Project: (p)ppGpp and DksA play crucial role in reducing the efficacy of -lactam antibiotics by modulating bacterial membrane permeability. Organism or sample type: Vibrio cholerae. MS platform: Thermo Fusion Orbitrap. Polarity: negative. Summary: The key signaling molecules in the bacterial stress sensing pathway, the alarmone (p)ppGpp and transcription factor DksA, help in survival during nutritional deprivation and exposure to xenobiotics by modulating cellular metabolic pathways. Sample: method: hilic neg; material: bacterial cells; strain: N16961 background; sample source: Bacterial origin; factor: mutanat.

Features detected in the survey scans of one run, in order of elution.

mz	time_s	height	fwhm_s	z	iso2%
748.340	193	7.5e3	23	-	-
670.413	193	7.3e3	23	-	-
158.939	193	6.6e3	48	-	-
976.129	193	6.5e3	23	-	-
192.959	193	6.0e3	53	-	-
760.319	193	6.0e3	11	-	-
712.346	193	6.0e3	9	-	-
208.935	193	5.9e3	14	-	-
802.278	193	5.6e3	12	-	-
688.493	193	5.6e3	18	-	-
994.099	193	5.5e3	9	-	-
968.140	193	5.5e3	9	-	-
163.076	193	4.8e3	35	-	-
164.839	195	3.4e4	25	-	-
171.139	195	2.9e4	202	-	-
632.422	195	2.6e4	21	-	-
388.658	195	1.6e4	23	-	-
764.313	195	1.6e4	20	-	-
300.749	195	1.5e4	37	-	-
470.580	195	1.1e4	23	-	-
782.285	195	1.1e4	21	-	-
109.041	195	1.0e4	202	-	-
526.542	195	9.5e3	23	-	-
378.980	195	9.4e3	37	-	-
750.337	195	9.0e3	9	-	-
768.308	195	8.7e3	14	-	-
128.892	195	8.1e3	20	-	-
130.889	195	7.5e3	12	-	-
160.844	195	7.3e3	48	-	-
380.889	195	6.6e3	153	-	-
331.973	195	5.5e3	18	-	-
567.537	195	5.3e3	16	-	-
468.247	195	5.2e3	18	-	-
433.649	196	9.2e3	50	-	-
974.132	196	8.6e3	23	-	-
222.063	196	8.6e3	30	-	-
488.872	196	7.3e3	34	-	-
246.785	196	7.2e3	23	-	-
491.607	196	7.0e3	14	-	-
502.657	196	6.6e3	18	-	-
146.867	196	5.4e3	18	-	-
132.946	198	4.7e4	80	-	-
342.726	198	9.0e3	43	-	-
125.035	198	7.2e3	94	-	-
581.514	198	6.4e3	21	-	-
92.025	198	6.3e3	163	-	-
130.996	198	6.1e3	16	-	-
141.067	198	5.9e3	12	-	-
364.930	198	5.8e3	14	-	-
224.166	198	5.7e3	34	-	-
164.035	198	5.1e3	50	-	-
118.041	198	5.0e3	41	-	-
493.605	198	4.7e3	21	-	-
289.000	200	1.7e4	20	-	-
251.044	200	1.6e4	14	-	-
300.182	200	1.4e4	9	-	-
467.244	200	1.2e4	140	-	-
155.911	200	1.2e4	27	-	-
489.661	200	1.0e4	20	-	-
158.847	200	9.7e3	44	-	-
157.908	200	9.2e3	21	-	-
136.997	200	8.3e3	92	-	-
362.933	200	8.0e3	18	-	-
343.742	200	7.4e3	53	-	-
153.067	200	7.3e3	23	-	-
435.646	200	6.6e3	23	-	-
173.118	200	6.3e3	80	-	-
265.866	200	6.3e3	30	-	-
143.035	200	5.3e3	7	-	-
189.861	200	5.1e3	14	-	-
281.099	202	3.5e4	9	-	-
88.040	202	2.8e4	11	-	-
166.835	202	1.2e4	20	-	-
182.930	202	8.6e3	30	-	-
128.999	202	8.3e3	27	-	-
136.863	202	8.0e3	14	-	-
141.092	202	7.7e3	178	-	-
487.664	202	6.9e3	18	-	-
290.997	202	6.5e3	11	-	-
273.026	202	6.3e3	21	-	-
697.483	202	6.3e3	20	-	-
500.659	202	6.3e3	41	-	-
276.864	202	5.0e3	14	-	-
711.459	202	4.9e3	16	-	-
255.822	203	5.0e4	44	-	-
279.233	203	1.3e4	131	-	-
201.802	203	8.5e3	23	-	-
397.080	203	7.3e3	20	-	-
639.524	203	7.2e3	9	-	-
280.812	203	6.9e3	32	-	-
282.809	203	6.2e3	35	-	-
341.745	203	6.0e3	46	-	-
348.925	203	5.7e3	53	-	-
715.454	203	5.2e3	9	-	-
713.457	203	4.8e3	16	-	-
284.268	205	5.5e4	188	-	-
259.816	205	2.0e4	41	-	-
250.145	205	1.8e4	201	-	-
103.040	205	1.7e4	12	-	-
135.045	205	1.7e4	142	-	-
301.141	205	1.4e4	32	-	-
414.939	205	1.3e4	39	-	-
266.796	205	1.1e4	44	-	-
300.869	205	9.9e3	35	-	-
340.729	205	5.3e3	21	-	-
221.843	205	5.0e3	16	-	-
157.123	207	5.5e4	190	-	-
120.928	207	2.3e4	48	-	-
102.957	207	1.9e4	46	-	-
343.004	207	1.1e4	39	-	-
340.072	207	9.2e3	14	-	-
185.155	207	8.7e3	199	-	-
143.978	207	8.6e3	53	-	-
276.825	207	8.1e3	41	-	-
314.731	207	7.2e3	35	-	-
219.845	207	6.9e3	37	-	-
136.040	207	5.6e3	23	-	-
211.134	207	5.2e3	11	-	-
366.771	207	4.9e3	11	-	-
129.092	209	3.0e4	170	-	-
116.972	209	1.9e4	78	-	-
268.793	209	1.1e4	44	-	-
490.869	209	9.3e3	35	-	-
564.801	209	5.0e3	18	-	-
695.485	209	4.9e3	16	-	-
152.996	210	2.6e4	7	-	-
232.029	210	9.6e3	9	-	-
116.080	210	6.6e3	144	-	-
619.633	210	6.2e3	23	-	-
261.893	210	6.2e3	32	-	-
216.099	210	6.1e3	16	-	-
123.902	210	6.0e3	48	-	-
173.004	210	4.9e3	27	-	-
707.542	212	1.3e4	28	-	-
303.933	212	1.0e4	23	-	-
115.921	212	8.0e3	44	-	-
292.838	212	6.8e3	37	-	-
197.155	212	5.3e3	20	-	-
325.032	212	5.1e3	12	-	-
225.186	214	9.4e3	90	-	-
565.989	214	6.9e3	9	-	-
155.071	214	5.2e3	27	-	-
781.474	214	5.2e3	23	-	-
167.877	214	4.9e3	20	-	-
188.093	216	2.3e4	9	-	-
558.866	216	1.2e4	27	-	-
351.035	216	1.0e4	32	-	-
365.051	216	1.0e4	34	-	-
636.793	216	7.6e3	23	-	-
278.822	216	7.1e3	43	-	-
372.989	216	6.6e3	48	-	-
95.025	216	5.9e3	41	-	-
209.998	216	5.7e3	21	-	-
127.001	218	5.8e4	112	-	-
233.155	218	3.9e4	209	1	-
341.006	218	2.9e4	41	-	-
208.001	218	1.7e4	28	-	-
321.904	218	1.5e4	28	-	-
557.679	218	1.1e4	23	-	-
229.049	218	8.0e3	30	-	-
484.934	218	5.5e3	20	-	-
102.028	218	4.8e3	18	-	-
248.019	219	2.1e4	30	-	-
705.544	219	1.1e4	27	-	-
708.729	219	1.1e4	27	-	-
285.783	219	1.1e4	69	-	-
617.635	219	1.0e4	25	-	-
416.936	219	9.6e3	34	-	-
485.744	219	7.1e3	25	-	-
346.928	219	7.1e3	55	-	-
711.536	219	6.6e3	21	-	-
301.092	219	5.7e3	16	-	-
435.646	219	5.2e3	14	-	-
765.500	219	5.2e3	23	-	-
112.040	219	5.0e3	23	-	-
208.048	221	1.3e4	34	-	-
559.676	221	1.2e4	27	-	-
709.539	221	1.2e4	23	-	-
373.837	221	1.0e4	25	-	-
410.222	221	7.8e3	12	-	-
693.565	221	7.5e3	27	-	-
229.156	221	7.2e3	9	-	-
719.488	221	7.2e3	18	-	-
694.752	221	7.0e3	25	-	-
339.876	221	6.5e3	28	-	-
486.931	221	5.2e3	20	-	-
134.019	221	5.2e3	21	-	-
381.869	221	5.1e3	11	-	-
706.732	221	5.1e3	16	-	-
299.905	223	4.5e4	27	-	-
261.949	223	3.6e4	27	-	-
234.004	223	3.2e4	28	-	-
231.135	223	1.2e4	11	-	-
213.038	223	1.0e4	28	-	-
692.755	223	9.5e3	20	-	-
449.767	223	6.3e3	20	-	-
102.064	223	5.7e3	57	-	-
481.749	223	4.7e3	20	-	-
223.975	225	6.0e4	28	1	35
560.863	225	2.0e4	23	-	-
